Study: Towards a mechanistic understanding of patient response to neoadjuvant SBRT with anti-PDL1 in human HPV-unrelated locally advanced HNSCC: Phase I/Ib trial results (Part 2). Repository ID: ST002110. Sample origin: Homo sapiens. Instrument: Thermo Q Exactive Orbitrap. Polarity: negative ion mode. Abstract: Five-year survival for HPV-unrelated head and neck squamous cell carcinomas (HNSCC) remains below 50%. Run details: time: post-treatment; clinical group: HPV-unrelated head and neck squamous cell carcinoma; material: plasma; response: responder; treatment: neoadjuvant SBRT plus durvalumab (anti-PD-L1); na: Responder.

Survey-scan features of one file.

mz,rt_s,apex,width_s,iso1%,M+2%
124.014,37,1.2e5,3,-,-
105.018,38,1.4e5,2,-,-
165.040,38,1.4e5,1,-,-
124.050,38,1.2e5,4,-,-
125.034,38,1.1e5,4,-,-
222.915,38,1.7e5,1,-,-
84.008,38,1.5e5,4,-,-
302.856,39,1.6e5,1,-,-
136.050,39,1.5e5,4,-,-
96.008,39,9.4e4,3,-,-
103.951,39,1.0e5,2,-,-
364.961,39,2.0e5,1,-,-
234.983,39,1.8e5,2,-,-
446.881,39,1.5e5,1,-,-
432.865,39,1.5e5,1,-,-
133.049,39,1.3e5,2,-,-
312.885,39,1.3e5,2,-,-
186.956,39,1.2e5,1,-,-
374.990,40,2.0e5,1,-,-
321.018,40,1.9e5,1,-,-
552.928,40,1.8e5,1,-,-
200.053,40,1.8e5,1,-,-
538.912,40,1.7e5,1,-,-
174.088,40,1.7e5,1,-,-
430.969,40,1.7e5,1,-,-
198.975,40,1.7e5,1,-,-
142.011,40,1.5e5,1,-,-
376.903,40,1.5e5,1,-,-
281.037,40,1.5e5,1,-,-
498.956,40,1.5e5,1,-,-
566.944,40,1.3e5,1,-,-
384.974,40,1.3e5,1,-,-
191.994,40,1.2e5,1,-,-
349.024,40,1.0e5,1,-,-
442.977,40,9.9e4,1,-,-
302.971,40,9.5e4,3,-,-
172.022,40,8.8e4,1,-,-
246.960,40,8.6e4,1,-,-
472.921,40,7.2e4,1,-,-
390.901,40,7.2e4,1,-,-
580.959,40,6.3e4,1,-,-
110.023,40,6.0e4,1,-,-
130.050,40,1.6e5,1,-,-
159.029,40,1.6e5,1,-,-
292.003,40,1.6e5,1,-,-
322.914,40,1.4e5,1,-,-
524.897,40,1.3e5,1,-,-
306.018,40,1.1e5,1,-,-
620.916,40,1.0e5,1,-,-
377.007,40,1.0e5,1,-,-
224.015,40,9.8e4,1,-,-
634.931,40,9.5e4,1,-,-
510.881,40,9.1e4,1,-,-
336.930,40,8.0e4,1,-,-
84.989,40,1.2e5,1,-,-
648.739,41,2.0e5,2,-,-
489.485,41,1.8e5,1,-,-
188.985,42,2.0e5,2,-,-
180.059,42,1.6e5,2,-,-
100.932,42,1.4e5,3,-,-
226.064,42,8.1e4,2,-,-
213.085,42,7.7e4,2,-,-
718.706,43,2.0e5,3,-,-
866.738,43,1.9e5,2,-,-
786.693,43,1.7e5,3,19,-
830.741,43,1.3e5,2,-,-
239.077,43,1.1e5,2,-,-
131.081,43,1.1e5,6,-,-
154.061,43,9.7e4,2,-,-
455.013,43,9.5e4,3,-,-
173.008,43,8.0e4,3,-,-
440.998,43,2.0e5,3,-,-
305.023,43,2.0e5,3,-,-
157.011,43,1.9e5,3,-,-
884.712,43,1.3e5,3,-,-
854.681,43,1.1e5,5,-,-
116.971,43,1.1e5,2,-,-
213.049,43,9.9e4,1,-,-
387.026,43,8.5e4,3,-,-
131.034,43,5.4e4,1,-,-
156.027,43,4.8e4,2,-,-
202.949,43,4.0e4,2,-,-
118.968,43,3.8e4,2,-,-
288.778,43,3.4e4,2,-,-
704.736,43,3.4e4,2,-,-
99.007,43,2.3e4,3,-,-
97.039,43,1.9e5,8,-,-
907.698,43,6.5e4,3,-,-
101.059,43,5.2e4,3,-,-
346.984,43,2.4e4,3,-,-
126.785,44,7.5e4,2,-,-
181.975,44,6.1e4,5,-,-
292.966,44,5.2e4,3,-,-
374.969,44,4.0e4,3,-,-
660.934,44,2.6e4,2,-,-
68.994,44,2.3e4,3,-,-
142.974,44,8.6e4,5,-,-
922.668,44,8.2e4,5,-,-
644.960,44,7.5e4,3,-,-
362.992,44,5.1e4,4,-,-
